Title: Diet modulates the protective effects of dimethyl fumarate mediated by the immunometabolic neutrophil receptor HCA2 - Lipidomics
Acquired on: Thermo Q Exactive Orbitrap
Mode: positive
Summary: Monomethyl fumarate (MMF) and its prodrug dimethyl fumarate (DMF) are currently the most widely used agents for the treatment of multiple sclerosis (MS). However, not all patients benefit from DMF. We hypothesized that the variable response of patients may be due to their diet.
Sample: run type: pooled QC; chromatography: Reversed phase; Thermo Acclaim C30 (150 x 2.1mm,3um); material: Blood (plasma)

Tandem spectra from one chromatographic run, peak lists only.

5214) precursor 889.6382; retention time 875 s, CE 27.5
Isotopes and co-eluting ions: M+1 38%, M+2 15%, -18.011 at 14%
top, over 70%: m/z 638.5877
high, 30 to 70%: m/z 762.5748
mid, 10 to 30%: m/z 821.6456,146.9823,91.9500,86.0968
low, up to 10%: m/z 697.7350,440.1779,366.1821,136.0091

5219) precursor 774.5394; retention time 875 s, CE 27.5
top, over 70%: m/z 184.0740
low, up to 10%: m/z 774.5319,125.0003,104.1072,86.0966

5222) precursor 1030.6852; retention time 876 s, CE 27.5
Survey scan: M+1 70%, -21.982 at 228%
top, over 70%: m/z 1030.6776,91.9491
high, 30 to 70%: m/z 91.9552
mid, 10 to 30%: m/z 826.5676,769.4785,605.9966,411.1581,386.1472,377.3656,232.8401,141.1633,122.9423,120.8449,97.0972

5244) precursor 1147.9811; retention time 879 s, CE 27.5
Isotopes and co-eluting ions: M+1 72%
top, over 70%: m/z 617.5083,91.9499
high, 30 to 70%: m/z 553.4647
mid, 10 to 30%: m/z 334.0300

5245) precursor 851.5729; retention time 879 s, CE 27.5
top, over 70%: m/z 184.0740
mid, 10 to 30%: m/z 185.0775
low, up to 10%: m/z 851.5680,167.9801,125.0004,104.1073,91.9505,86.0967

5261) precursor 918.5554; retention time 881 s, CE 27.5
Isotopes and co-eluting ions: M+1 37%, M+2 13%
top, over 70%: m/z 850.5678
high, 30 to 70%: m/z 184.0738
mid, 10 to 30%: m/z 732.9445,173.1962,167.9800,151.0904,146.9835,91.9534,91.9480
low, up to 10%: m/z 878.2421,109.8854,86.0970,80.0230

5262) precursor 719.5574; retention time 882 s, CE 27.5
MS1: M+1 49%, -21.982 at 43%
top, over 70%: m/z 719.5583,184.0741,91.9540
high, 30 to 70%: m/z 634.5145,340.9704,91.9478
mid, 10 to 30%: m/z 82.9120,65.8861

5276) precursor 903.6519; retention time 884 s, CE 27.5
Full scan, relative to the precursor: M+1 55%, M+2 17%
top, over 70%: m/z 652.6022
high, 30 to 70%: m/z 776.5955
mid, 10 to 30%: m/z 835.6695,146.9822,86.0967
low, up to 10%: m/z 630.6216,612.6091,91.9554,91.9498

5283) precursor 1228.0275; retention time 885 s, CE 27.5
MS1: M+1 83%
top, over 70%: m/z 633.5094
high, 30 to 70%: m/z 617.5176,91.9487
mid, 10 to 30%: m/z 728.3122,693.5599,652.6012,461.3591,433.3308,367.0420,232.8343,191.0363,91.9550,84.9352

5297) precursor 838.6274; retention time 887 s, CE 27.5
top, over 70%: m/z 655.6139
high, 30 to 70%: m/z 779.6057,654.6089,184.0739,146.9821,86.0966
mid, 10 to 30%: m/z 653.6053,91.9502
low, up to 10%: m/z 778.6007,652.5984,633.5815,451.7145,276.2553,185.0776,148.9867,147.9858,87.0997,87.0950,83.0860,71.0730,63.0728

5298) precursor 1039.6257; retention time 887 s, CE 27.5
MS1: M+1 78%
top, over 70%: m/z 776.5939,652.6038
high, 30 to 70%: m/z 835.6671,91.9538
mid, 10 to 30%: m/z 729.4604,647.4821,173.9093,86.0965
low, up to 10%: m/z 153.9017,143.9794,143.1001

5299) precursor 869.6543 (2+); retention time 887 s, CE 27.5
top, over 70%: m/z 184.0740
mid, 10 to 30%: m/z 1003.7269,910.6051,910.3769,717.2847,671.0270,627.3122,538.4562,514.0827,500.5591,185.0775,179.9171
low, up to 10%: m/z 197.4419,139.6292,133.0840

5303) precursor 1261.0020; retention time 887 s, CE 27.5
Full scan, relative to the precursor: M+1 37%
top, over 70%: m/z 91.9508
high, 30 to 70%: m/z 652.5944
mid, 10 to 30%: m/z 1098.3246,954.9681,888.2298,779.2873,776.5970,653.6212,259.8710

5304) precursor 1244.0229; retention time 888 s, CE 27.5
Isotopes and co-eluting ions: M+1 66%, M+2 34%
top, over 70%: m/z 653.6057,652.6017,633.5078
high, 30 to 70%: m/z 778.6008,777.5978,776.5966,654.6093,86.0966
mid, 10 to 30%: m/z 837.6773,836.6755,835.6716,655.6091,433.3308,411.3453,146.9820
low, up to 10%: m/z 838.6732,779.6003,778.4689,777.4650,633.4024,461.3608,439.3771,383.3164,198.0893,155.1438,91.9548,91.9484,87.1002

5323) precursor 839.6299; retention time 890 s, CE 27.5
top, over 70%: m/z 184.0739
high, 30 to 70%: m/z 656.6207,146.9823,86.0968
mid, 10 to 30%: m/z 780.5911,655.6092,654.6065,634.5864,91.9526
low, up to 10%: m/z 230.2873,215.2015,185.0782,183.0668,128.9513

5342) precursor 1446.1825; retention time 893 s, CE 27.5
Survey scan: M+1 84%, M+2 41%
top, over 70%: m/z 652.6026
high, 30 to 70%: m/z 776.5948
mid, 10 to 30%: m/z 835.6718
low, up to 10%: m/z 652.5000,146.9823,107.9463

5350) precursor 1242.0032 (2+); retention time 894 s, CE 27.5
top, over 70%: m/z 776.5944,652.6022
high, 30 to 70%: m/z 835.6686,777.5984
mid, 10 to 30%: m/z 836.6707,653.6052
low, up to 10%: m/z 837.6747,778.6046,630.6216,612.6086,198.0896

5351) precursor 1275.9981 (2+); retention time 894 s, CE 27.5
top, over 70%: m/z 776.5961,652.6024
high, 30 to 70%: m/z 835.6694
mid, 10 to 30%: m/z 836.6702,777.5975,653.6055
low, up to 10%: m/z 2084.5308,1469.8369,835.7927,612.6114,367.1935,360.6747,201.6812,198.0892,183.3261,180.2069

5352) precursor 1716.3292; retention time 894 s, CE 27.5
top, over 70%: m/z 776.5947,652.6013
high, 30 to 70%: m/z 835.6699,777.5963,653.6070
mid, 10 to 30%: m/z 836.6740
low, up to 10%: m/z 1450.2186,1445.8008,1131.7512,748.1611,612.6153,438.2383,304.8548,146.9822,133.1232,131.6426

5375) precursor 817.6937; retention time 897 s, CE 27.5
top, over 70%: m/z 184.0740
mid, 10 to 30%: m/z 185.0774
low, up to 10%: m/z 186.0781,125.0004,86.0966,60.0812

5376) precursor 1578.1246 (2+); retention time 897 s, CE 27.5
top, over 70%: m/z 1199.8195,835.6680,776.5958,652.6030
high, 30 to 70%: m/z 1200.8201,777.5967
mid, 10 to 30%: m/z 2612.1558,1847.2861,836.6826,667.0842,653.6047
low, up to 10%: m/z 346.0552

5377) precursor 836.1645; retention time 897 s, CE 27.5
top, over 70%: m/z 652.6023
high, 30 to 70%: m/z 776.5963,86.0967
mid, 10 to 30%: m/z 653.6080,146.9823
low, up to 10%: m/z 777.5905,652.6994,457.3699,455.2531,390.3739,261.0298,168.9884,133.0395,91.9550,91.9489,71.0731,68.9556

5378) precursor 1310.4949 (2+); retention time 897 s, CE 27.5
top, over 70%: m/z 835.6695,776.5944,652.6028
mid, 10 to 30%: m/z 836.6740,777.5974,653.6105
low, up to 10%: m/z 1093.0098,904.8822,346.7557,331.0048,301.1426,287.6538,276.2015,242.0681,216.9722,214.3454

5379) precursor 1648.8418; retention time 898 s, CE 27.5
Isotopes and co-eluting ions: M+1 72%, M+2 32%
top, over 70%: m/z 652.6021
high, 30 to 70%: m/z 776.5952
mid, 10 to 30%: m/z 835.6689
low, up to 10%: m/z 836.6694,777.5977,653.6042,630.6245,612.6137,198.0890,146.9822

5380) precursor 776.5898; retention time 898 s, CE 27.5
top, over 70%: m/z 184.0740
high, 30 to 70%: m/z 652.6029,241.0926,239.0959
mid, 10 to 30%: m/z 352.0620,301.0609,300.0638,299.0625,240.0968,227.0409,226.0445,225.0435,185.0771,169.0534,167.0560,146.9824,91.9549,91.9487,91.0577
low, up to 10%: m/z 652.5010,302.0612,297.1041,242.0940,223.0823,221.0857,167.9792,149.0451,132.9874

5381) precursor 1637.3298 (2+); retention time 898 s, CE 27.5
top, over 70%: m/z 776.5980,652.6023
high, 30 to 70%: m/z 836.6760,835.6688,777.6050,653.6100
mid, 10 to 30%: m/z 1744.3033,1688.2847,841.0250,837.6887,778.6126,717.1512,367.9297,366.2297,364.8306,253.4041,229.8338

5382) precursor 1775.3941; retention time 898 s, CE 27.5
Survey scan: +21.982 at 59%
top, over 70%: m/z 184.0746
high, 30 to 70%: m/z 652.6080
mid, 10 to 30%: m/z 874.0332,777.6058,776.5959,769.5193,667.3995,445.5465,237.0255,235.0566,223.6621,217.8692,174.0599,166.5157,143.7963

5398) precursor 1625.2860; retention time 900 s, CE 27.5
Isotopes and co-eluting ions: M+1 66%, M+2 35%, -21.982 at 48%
top, over 70%: m/z 776.5918,652.6020
high, 30 to 70%: m/z 777.5972,750.5836,653.6085,626.5863,146.9819
mid, 10 to 30%: m/z 835.6721,812.6159,779.5682,753.5617,752.5973,751.5801,718.3009,655.5688,654.6124,629.5539,628.5949,627.5960,607.5746,184.0736
low, up to 10%: m/z 315.2846,233.3134,208.0282,186.7855,132.6512,116.7210

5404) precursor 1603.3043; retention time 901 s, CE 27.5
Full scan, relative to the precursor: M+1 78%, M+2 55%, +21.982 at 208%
top, over 70%: m/z 184.0739
low, up to 10%: m/z 1444.9954,964.8416,844.5397,330.8509,272.6951,223.9693,195.0659,185.0781,153.5239,146.9817,135.8553,133.7761,125.0000,113.5503

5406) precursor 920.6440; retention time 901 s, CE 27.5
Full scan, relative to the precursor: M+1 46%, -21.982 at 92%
top, over 70%: m/z 652.6027
high, 30 to 70%: m/z 776.5889,146.9829,91.9543,86.0969
mid, 10 to 30%: m/z 710.0554,526.4108,464.9315,402.9648,184.0748,121.1115

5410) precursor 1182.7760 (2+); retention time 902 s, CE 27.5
top, over 70%: m/z 1199.8145,652.6053
high, 30 to 70%: m/z 1308.3951,1300.6160,835.6639,777.6114,776.5966,352.0639
mid, 10 to 30%: m/z 451.1789,332.1364,218.6615,185.5088

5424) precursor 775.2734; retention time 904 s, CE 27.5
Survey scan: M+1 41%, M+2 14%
top, over 70%: m/z 184.0739
mid, 10 to 30%: m/z 239.0957
low, up to 10%: m/z 737.3013,690.8126,448.3927,337.8478,301.0591,300.0622,299.0616,296.1063,295.1029,241.0930,240.0967,227.1147,227.0408,226.0444,225.0434,222.0865,221.0857,195.0996,185.0780,184.0984,167.0559,149.0452,91.9492,91.0578,86.0968,78.0136

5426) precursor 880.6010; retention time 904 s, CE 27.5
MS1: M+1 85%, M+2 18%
top, over 70%: m/z 146.9824
high, 30 to 70%: m/z 812.6174,753.5432,629.5441,86.0968
mid, 10 to 30%: m/z 607.5678,184.0747,91.9522
low, up to 10%: m/z 600.7483,164.9656,71.0866

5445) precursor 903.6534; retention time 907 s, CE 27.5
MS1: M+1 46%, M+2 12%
top, over 70%: m/z 652.6028
high, 30 to 70%: m/z 776.5954
mid, 10 to 30%: m/z 835.6669,146.9824,86.0967
low, up to 10%: m/z 652.7122,630.6247,595.4543,543.3090,399.6852,184.0739,141.1835,117.8807,91.9543,91.9485

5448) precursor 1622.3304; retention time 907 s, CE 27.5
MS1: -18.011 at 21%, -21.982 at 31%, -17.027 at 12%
top, over 70%: m/z 750.5790,652.6028,626.5850
high, 30 to 70%: m/z 777.6027,776.5952,751.5841,653.6070,627.5921
mid, 10 to 30%: m/z 836.6793,835.6671,810.6625,809.6536,146.9818
low, up to 10%: m/z 1329.8574,1220.7277,480.7693,381.7257,289.6309,226.0500,184.0736,179.5556,177.3425,169.8720,152.8875,150.4824,128.3530

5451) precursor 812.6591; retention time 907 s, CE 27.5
top, over 70%: m/z 146.9823
high, 30 to 70%: m/z 184.0739,86.0967
mid, 10 to 30%: m/z 629.5521,607.5673
low, up to 10%: m/z 753.5500,752.5838,628.5928,627.5876,469.2701,267.2686,188.0088,185.0770,164.9932,109.1015,97.1014,95.0858,91.9539,91.9476,87.1001,85.1014,83.0856,81.0701,71.0858,71.0734,69.9493,69.0702,57.0703

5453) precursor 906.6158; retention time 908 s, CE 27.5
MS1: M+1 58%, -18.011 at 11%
top, over 70%: m/z 655.5648,146.9822
high, 30 to 70%: m/z 779.5518,91.9539
mid, 10 to 30%: m/z 838.6329,633.5797,601.3981,91.9477,86.0967
low, up to 10%: m/z 661.2297,633.1548,472.9969,357.9931,115.9436,104.9265,87.9957

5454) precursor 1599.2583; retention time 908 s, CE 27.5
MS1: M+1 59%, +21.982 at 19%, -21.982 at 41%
top, over 70%: m/z 750.5800,626.5854
high, 30 to 70%: m/z 809.6542,751.5822,628.5988,627.5881,184.0740
mid, 10 to 30%: m/z 1219.9908,1009.0870,811.6569,752.5878,601.1921,146.9819
low, up to 10%: m/z 600.4505,181.2912,126.9792,111.4344

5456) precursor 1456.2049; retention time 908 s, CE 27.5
top, over 70%: m/z 750.5713,652.6002,626.5841
high, 30 to 70%: m/z 1042.0192,777.5882,751.5771,689.6904,653.6060,627.5894,499.3735,349.8474
mid, 10 to 30%: m/z 147.9704

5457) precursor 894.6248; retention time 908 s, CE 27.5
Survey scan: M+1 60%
top, over 70%: m/z 826.5727
high, 30 to 70%: m/z 750.5834,626.5850,184.0738,91.9531
mid, 10 to 30%: m/z 809.6559,777.5833,653.6113,146.9821,91.9473,86.0966
low, up to 10%: m/z 616.7205,465.4466,298.1764,281.3456

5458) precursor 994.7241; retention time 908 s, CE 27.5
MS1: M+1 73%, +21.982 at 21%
top, over 70%: m/z 385.2748,91.9502
high, 30 to 70%: m/z 392.2927,219.1749,89.0603
mid, 10 to 30%: m/z 470.5085,451.9601,413.7245,332.1613,191.0131

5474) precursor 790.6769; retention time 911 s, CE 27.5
top, over 70%: m/z 184.0741
low, up to 10%: m/z 186.0785,185.0775,125.0001,86.0967

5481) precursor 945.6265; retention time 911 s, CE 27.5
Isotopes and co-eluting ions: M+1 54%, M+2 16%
top, over 70%: m/z 626.5870
high, 30 to 70%: m/z 750.5767
mid, 10 to 30%: m/z 809.6533,146.9824,91.9528,86.0966
low, up to 10%: m/z 920.1005,314.3002,289.9173,163.9551

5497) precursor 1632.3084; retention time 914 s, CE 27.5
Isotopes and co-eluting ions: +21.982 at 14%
top, over 70%: m/z 763.5660,146.9818
high, 30 to 70%: m/z 823.6473,822.6473,764.5679,702.1982,639.5508,436.7665
mid, 10 to 30%: m/z 367.5741,201.4594,182.6730,145.2559,130.8436

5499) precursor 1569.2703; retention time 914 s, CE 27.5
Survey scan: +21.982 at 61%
top, over 70%: m/z 184.0741
mid, 10 to 30%: m/z 832.6627,539.8973,453.1069,378.2159,353.1400,300.9639
low, up to 10%: m/z 236.0991,224.3221,174.1978,150.0153,139.7861

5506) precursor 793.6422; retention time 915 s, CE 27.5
top, over 70%: m/z 264.2694
high, 30 to 70%: m/z 265.2726
mid, 10 to 30%: m/z 252.2691
low, up to 10%: m/z 631.6255,615.6288,613.6116,283.2831,282.2798,253.2724,185.0780,184.0739,135.1173,109.1016,95.0858,85.0287,81.0701

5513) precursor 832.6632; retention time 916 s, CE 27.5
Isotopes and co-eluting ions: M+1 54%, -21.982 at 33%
top, over 70%: m/z 832.6663
low, up to 10%: m/z 670.9218,407.2023,208.1638,184.0748,175.1320,91.9520

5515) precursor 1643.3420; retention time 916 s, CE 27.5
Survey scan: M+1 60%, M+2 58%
top, over 70%: m/z 832.6672
high, 30 to 70%: m/z 833.6695
low, up to 10%: m/z 832.8248,399.9966,378.5230,337.7942,325.8442,269.8489,239.1526,175.3266,123.2607

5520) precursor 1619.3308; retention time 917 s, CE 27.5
top, over 70%: m/z 750.5800,626.5868
high, 30 to 70%: m/z 751.5830,627.5927
mid, 10 to 30%: m/z 810.6553,809.6528,264.2696,146.9818
low, up to 10%: m/z 1173.9307,749.5312,466.7151,272.3505,212.9395,139.7530,124.9258,116.0183,115.9232,114.3202

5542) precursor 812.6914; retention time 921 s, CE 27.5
top, over 70%: m/z 184.0739
high, 30 to 70%: m/z 146.9824
mid, 10 to 30%: m/z 629.5370,264.2697,86.0966
low, up to 10%: m/z 772.0148,753.5494,675.7552,607.5682,469.2753,460.5038,265.2736,228.2854,185.0774,152.9916,142.9523,91.9503

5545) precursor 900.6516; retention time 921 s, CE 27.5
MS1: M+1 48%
top, over 70%: m/z 832.6648
high, 30 to 70%: m/z 350.3074,91.9543,91.9483
mid, 10 to 30%: m/z 124.9924
